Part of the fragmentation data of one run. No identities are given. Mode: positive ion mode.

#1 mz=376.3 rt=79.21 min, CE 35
Major (above 15% of base peak) at m/z 327.1, 341.2, 358.4, 359.1.
Minor (below 15%) at m/z 121.2, 123.1, 125.2, 152.7, 185.1, 204.9, 207.9, 215.0, 228.5, 242.9, 250.1, 264.2, 281.2, 295.2, 302.2, 304.2, 308.1, 313.3, 330.2, 331.1, 333.1, 348.4, 360.3, 367.3.

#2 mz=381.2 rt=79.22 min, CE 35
Major (above 15% of base peak) at m/z 363.2.
Minor (below 15%) at m/z 345.3, 364.3.

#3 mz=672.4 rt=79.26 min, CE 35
Major (above 15% of base peak) at m/z 248.9, 323.0, 327.2, 331.0, 456.2, 475.4, 541.4, 550.8, 560.3, 592.1, 598.9, 626.0, 636.7, 654.1, 655.1.
Minor (below 15%) at m/z 285.0, 313.9, 347.3, 394.9, 397.3, 419.5, 420.4, 447.2, 448.0, 459.0, 470.5, 480.8, 602.5.

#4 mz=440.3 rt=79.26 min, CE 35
Major (above 15% of base peak) at m/z 299.3, 422.2.
Minor (below 15%) at m/z 232.0, 350.5, 379.2, 399.3, 419.1.

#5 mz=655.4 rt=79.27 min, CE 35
Major (above 15% of base peak) at m/z 323.3, 389.4, 403.1, 435.2, 472.5, 495.3, 525.2, 595.3, 609.5, 619.1, 636.7, 637.4.
Minor (below 15%) at m/z 285.1, 311.3, 335.1, 345.4, 385.3, 469.5, 471.2, 475.5, 493.2, 499.4, 523.5, 535.1, 581.4, 621.2, 625.3, 626.4.

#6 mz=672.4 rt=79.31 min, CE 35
Major (above 15% of base peak) at m/z 191.3, 226.0, 265.2, 313.3, 315.1, 323.2, 330.9, 365.3, 387.0, 418.0, 443.2, 492.9, 516.9, 522.3, 538.1, 548.6, 572.3, 626.4, 636.3, 637.1, 654.1, 654.8, 656.2.
Minor (below 15%) at m/z 228.1, 295.1, 353.3, 510.4, 625.6.

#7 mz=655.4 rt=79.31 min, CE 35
Major (above 15% of base peak) at m/z 578.9, 595.1, 636.4, 637.4.
Minor (below 15%) at m/z 349.3, 351.2, 359.2, 361.1, 441.2, 450.6, 467.3, 471.0, 481.4, 493.1, 505.4, 517.0, 521.3, 523.4, 527.2, 581.3, 599.1, 600.1, 611.8, 614.2, 619.2, 619.9, 622.6, 630.3.

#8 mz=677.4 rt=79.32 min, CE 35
Major (above 15% of base peak) at m/z 515.3, 539.1.
Minor (below 15%) at m/z 365.2, 421.2, 516.4.

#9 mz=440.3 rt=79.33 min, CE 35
Major (above 15% of base peak) at m/z 299.3, 422.1.
Minor (below 15%) at m/z 201.2, 312.2, 352.3, 353.9, 365.9, 380.4, 381.1, 396.6, 398.9, 412.3, 420.4, 440.7.

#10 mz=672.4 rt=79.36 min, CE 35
Major (above 15% of base peak) at m/z 323.2, 330.9, 475.4, 516.8, 619.3, 637.5, 654.3, 654.9.
Minor (below 15%) at m/z 226.7, 291.3, 295.2, 298.0, 317.1, 333.4, 349.5, 394.9, 411.1, 412.3, 439.2, 443.2, 448.2, 512.4, 535.3, 590.6, 593.2, 628.3, 634.6, 636.3.

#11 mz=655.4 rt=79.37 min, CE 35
Major (above 15% of base peak) at m/z 298.6, 313.6, 497.2, 517.1, 594.7, 618.6, 619.9, 636.6, 637.6.
Minor (below 15%) at m/z 254.3, 287.3, 307.3, 338.3, 396.1, 407.6, 422.1, 424.2, 429.4, 461.3, 475.3, 507.2, 523.4, 525.1, 539.5, 567.6, 568.5, 600.5, 613.6.

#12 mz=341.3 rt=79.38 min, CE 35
Major (above 15% of base peak) at m/z 325.2.
Minor (below 15%) at m/z 307.2.

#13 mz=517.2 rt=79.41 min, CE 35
Major (above 15% of base peak) at m/z 291.1, 323.1.
Minor (below 15%) at m/z 161.1, 207.1, 311.5, 329.3, 383.4, 442.8, 454.0, 473.5, 481.0, 499.2.

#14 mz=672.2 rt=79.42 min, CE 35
Major (above 15% of base peak) at m/z 323.0, 417.2, 465.3, 492.3, 516.9, 630.6, 654.4.
Minor (below 15%) at m/z 234.8, 253.2, 291.1, 298.1, 337.2, 352.3, 456.7, 484.6, 514.1, 520.0, 569.3, 582.1, 583.1, 591.5, 626.3, 636.0, 640.3, 652.8, 653.6, 655.0, 656.3.

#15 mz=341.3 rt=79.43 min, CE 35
Major (above 15% of base peak) at m/z 325.2.
Minor (below 15%) at m/z 307.3.

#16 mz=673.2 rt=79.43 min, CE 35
Major (above 15% of base peak) at m/z 250.6, 253.2, 266.1, 283.2, 292.4, 311.2, 323.7, 324.4, 371.2, 398.3, 423.2, 474.3, 511.5, 512.5, 516.8, 517.9, 582.3, 598.3, 599.5, 607.2, 613.2, 614.4, 617.4, 618.6, 627.4, 637.2, 654.5, 655.5.

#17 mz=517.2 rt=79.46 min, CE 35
Major (above 15% of base peak) at m/z 291.0, 323.2.
Minor (below 15%) at m/z 161.0, 294.9, 329.2, 443.1, 472.9, 498.6, 499.3.

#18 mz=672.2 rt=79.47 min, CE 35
Major (above 15% of base peak) at m/z 291.1, 323.1, 351.3, 459.5, 461.3, 516.6, 517.2, 635.4, 637.5, 654.3.
Minor (below 15%) at m/z 239.0, 259.1, 273.7, 283.4, 341.2, 346.0, 381.3, 393.2, 457.4, 497.6, 532.5, 555.8, 583.4, 606.4, 626.7, 636.8, 653.5, 655.6.

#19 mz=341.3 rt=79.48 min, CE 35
Major (above 15% of base peak) at m/z 325.2.
Minor (below 15%) at m/z 283.3, 307.3.

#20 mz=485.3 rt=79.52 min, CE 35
Major (above 15% of base peak) at m/z 175.4, 221.2, 295.2, 309.1, 313.2, 378.1, 405.3, 427.3, 429.5, 449.4, 467.2, 485.5.
Minor (below 15%) at m/z 140.9, 195.1, 203.1, 209.0, 253.2, 311.4, 323.2, 327.4, 337.2, 341.2, 355.2, 365.0, 394.5, 411.6, 453.4, 457.1.

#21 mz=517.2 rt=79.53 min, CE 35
Major (above 15% of base peak) at m/z 291.2, 323.2.
Minor (below 15%) at m/z 160.9, 187.1, 498.7, 499.4.

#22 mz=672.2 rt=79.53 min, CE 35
Major (above 15% of base peak) at m/z 291.1, 323.1, 461.1, 516.9, 653.3.
Minor (below 15%) at m/z 260.2, 296.0, 327.3, 370.3, 392.9, 395.3, 421.3, 425.3, 430.2, 439.2, 446.2, 453.4, 487.5, 509.4, 551.2, 580.2, 583.6, 589.8, 590.7, 608.4, 626.6, 639.4, 654.3.

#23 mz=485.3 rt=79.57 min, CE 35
Major (above 15% of base peak) at m/z 211.2, 236.9, 257.2, 286.3, 295.3, 303.2, 311.6, 314.6, 325.1, 337.4, 349.3, 353.0, 361.5, 363.4, 366.9, 369.2, 375.1, 395.2, 397.2, 411.0, 425.4, 427.3, 429.5, 439.0, 444.0, 449.4, 466.6, 467.2.

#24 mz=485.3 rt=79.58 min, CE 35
Major (above 15% of base peak) at m/z 324.2, 342.1, 344.1, 352.2, 374.7, 440.3, 444.4, 450.4, 467.2, 468.3.
Minor (below 15%) at m/z 141.8, 213.1, 254.4, 269.2, 305.2, 339.1, 355.2, 366.9, 369.3, 395.8, 397.4, 400.4, 407.1, 422.6, 436.9, 441.5, 452.2, 476.8.

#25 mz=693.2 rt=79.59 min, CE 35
Major (above 15% of base peak) at m/z 499.0, 555.0.
Minor (below 15%) at m/z 291.1, 323.2, 361.0.

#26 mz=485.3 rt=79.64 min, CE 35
Major (above 15% of base peak) at m/z 235.2, 295.2, 337.4, 341.2, 354.1, 367.5, 381.2, 383.4, 385.3, 388.0, 394.2, 411.1, 437.8, 444.0, 449.5, 467.2.
Minor (below 15%) at m/z 237.2, 323.0, 330.0, 347.3, 351.2, 352.3, 397.4, 422.2, 427.3, 428.8, 439.5, 457.4.

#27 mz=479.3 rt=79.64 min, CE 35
Major (above 15% of base peak) at m/z 337.2, 338.3, 460.3, 461.2.
Minor (below 15%) at m/z 263.3, 306.3, 417.2, 418.2.

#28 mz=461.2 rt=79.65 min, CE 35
Major (above 15% of base peak) at m/z 291.1, 323.1, 429.2.
Minor (below 15%) at m/z 137.0, 160.9, 197.0, 255.2, 321.1, 371.1, 398.1, 403.7, 405.3, 415.3, 443.2, 461.0.

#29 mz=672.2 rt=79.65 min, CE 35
Major (above 15% of base peak) at m/z 253.1, 273.9, 323.1, 324.2, 393.2, 397.1, 411.4, 417.3, 425.1, 450.4, 454.5, 455.8, 462.1, 471.0, 479.4, 493.4, 518.0, 552.3, 581.0, 604.3, 609.4, 610.9, 612.3, 629.6, 637.0, 640.9, 654.9, 655.7.

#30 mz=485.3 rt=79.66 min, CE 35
Major (above 15% of base peak) at m/z 170.9, 251.8, 256.1, 258.4, 279.0, 295.3, 325.2, 339.3, 350.4, 363.1, 379.5, 390.2, 395.1, 398.3, 423.3, 424.3, 437.4, 440.0, 441.2, 445.7, 447.9, 451.3, 467.8, 468.8, 469.6, 485.2.
Minor (below 15%) at m/z 313.5, 450.3.

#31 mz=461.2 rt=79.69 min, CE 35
Major (above 15% of base peak) at m/z 255.2, 263.3, 291.1, 323.2, 429.2, 442.5.
Minor (below 15%) at m/z 146.0, 161.0, 171.4, 177.0, 193.1, 198.8, 208.9, 245.3, 246.1, 264.3, 306.6, 307.3, 338.3, 345.2, 348.3, 369.2, 387.3, 397.1, 404.2, 425.1, 443.2, 445.4.

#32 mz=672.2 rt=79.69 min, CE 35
Major (above 15% of base peak) at m/z 255.3, 303.2, 314.3, 323.4, 324.4, 409.2, 459.1, 469.3, 477.1, 481.4, 503.4, 517.6, 565.4, 566.6, 581.4, 585.6, 598.2, 600.0, 600.8, 611.6, 612.5, 613.3, 615.4, 624.4, 636.6, 637.5, 654.8, 655.7.

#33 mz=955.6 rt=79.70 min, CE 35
Major (above 15% of base peak) at m/z 337.4, 460.3, 478.2.
Minor (below 15%) at m/z 411.4, 643.1, 675.1, 759.2, 801.6, 842.5, 897.5, 919.0, 936.0.

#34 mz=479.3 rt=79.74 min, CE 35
Major (above 15% of base peak) at m/z 337.3, 338.3, 460.2, 461.2.
Minor (below 15%) at m/z 263.2, 264.2, 418.2.

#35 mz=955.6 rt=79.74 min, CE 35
Major (above 15% of base peak) at m/z 337.2, 478.2.
Minor (below 15%) at m/z 460.3, 781.5, 894.6, 937.4.

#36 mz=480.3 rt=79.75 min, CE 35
Major (above 15% of base peak) at m/z 337.3, 338.3, 339.3, 461.1, 462.2.
Minor (below 15%) at m/z 263.3, 418.1, 419.2.

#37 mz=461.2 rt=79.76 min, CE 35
Major (above 15% of base peak) at m/z 154.8, 163.3, 245.2, 246.3, 263.2, 264.3, 278.1, 290.2, 291.2, 306.2, 307.4, 310.5, 323.2, 417.4, 418.1, 429.2, 443.2.
Minor (below 15%) at m/z 137.0, 166.3, 203.0, 255.3, 262.1, 295.2, 338.9, 362.3, 403.4, 442.3, 461.0.

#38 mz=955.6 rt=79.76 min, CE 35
Major (above 15% of base peak) at m/z 478.2, 479.3.
Minor (below 15%) at m/z 337.4, 338.4, 417.2, 460.4, 461.2, 477.6, 612.9, 921.4.

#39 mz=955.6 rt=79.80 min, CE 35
Major (above 15% of base peak) at m/z 337.4, 460.3, 478.2.
Minor (below 15%) at m/z 893.9.

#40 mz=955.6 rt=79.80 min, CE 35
Major (above 15% of base peak) at m/z 460.3, 478.2, 479.1.
Minor (below 15%) at m/z 337.3, 773.6.

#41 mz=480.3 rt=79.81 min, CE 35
Major (above 15% of base peak) at m/z 337.3, 338.3, 339.3, 461.4, 462.2.
Minor (below 15%) at m/z 264.3, 419.1, 460.3.

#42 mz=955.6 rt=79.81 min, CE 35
Major (above 15% of base peak) at m/z 337.2, 461.3, 478.1, 479.1, 793.2, 894.9.
Minor (below 15%) at m/z 460.0, 480.1, 497.0, 543.3, 855.5, 881.6, 883.7, 939.4.

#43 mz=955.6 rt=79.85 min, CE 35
Major (above 15% of base peak) at m/z 337.2, 478.2, 479.2.
Minor (below 15%) at m/z 460.3, 893.9, 895.0.

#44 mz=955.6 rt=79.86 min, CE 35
Major (above 15% of base peak) at m/z 337.6, 338.3, 478.2, 479.3.
Minor (below 15%) at m/z 306.3, 320.2, 460.3, 461.3, 462.1, 467.1, 470.6, 480.1, 649.4, 737.3, 863.9, 925.4, 938.3.

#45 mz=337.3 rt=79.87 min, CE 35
Major (above 15% of base peak) at m/z 104.9, 106.9, 109.0, 119.0, 121.0, 130.9, 133.0, 135.0, 145.0, 147.1, 149.0, 161.1, 163.0, 173.1, 175.1, 177.1, 189.1, 263.2, 301.3, 319.3.
Minor (below 15%) at m/z 123.0, 137.0, 157.0, 158.9, 171.0, 185.0, 245.2, 277.3.

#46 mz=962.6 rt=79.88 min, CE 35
Major (above 15% of base peak) at m/z 591.3, 609.6, 673.2, 710.5, 772.3, 903.1, 945.1.

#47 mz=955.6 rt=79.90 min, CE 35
Major (above 15% of base peak) at m/z 478.3, 479.2, 480.3.
Minor (below 15%) at m/z 337.1, 338.5, 460.2, 461.5, 525.1, 683.4, 745.3, 869.5, 895.5, 921.4, 939.6.

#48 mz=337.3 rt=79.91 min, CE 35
Major (above 15% of base peak) at m/z 105.0, 107.0, 108.9, 119.0, 121.0, 123.0, 131.0, 133.0, 134.9, 145.1, 147.0, 149.0, 161.1, 163.1, 172.9, 175.0, 177.0, 189.0, 245.1, 263.3, 301.3, 319.3.
Minor (below 15%) at m/z 137.0, 159.2, 171.1, 249.2, 261.3, 277.2.

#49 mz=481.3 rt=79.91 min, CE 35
Major (above 15% of base peak) at m/z 338.3, 339.5, 340.3, 462.7, 463.4.
Minor (below 15%) at m/z 337.2, 420.2, 461.2.

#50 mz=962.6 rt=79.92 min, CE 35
Major (above 15% of base peak) at m/z 733.5, 930.5, 945.5.

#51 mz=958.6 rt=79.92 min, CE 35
Major (above 15% of base peak) at m/z 308.6, 340.2, 478.0, 479.3, 480.1, 481.4, 915.0, 926.2, 940.1.
Minor (below 15%) at m/z 337.9, 742.4.

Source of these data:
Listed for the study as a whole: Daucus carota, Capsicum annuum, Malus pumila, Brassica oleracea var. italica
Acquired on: LTQ-FT (Thermo Fisher Scientific)
Sample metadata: tissue: root; organism: Daucus carota; isolate: KDRI2022_SE62_KP003
Study: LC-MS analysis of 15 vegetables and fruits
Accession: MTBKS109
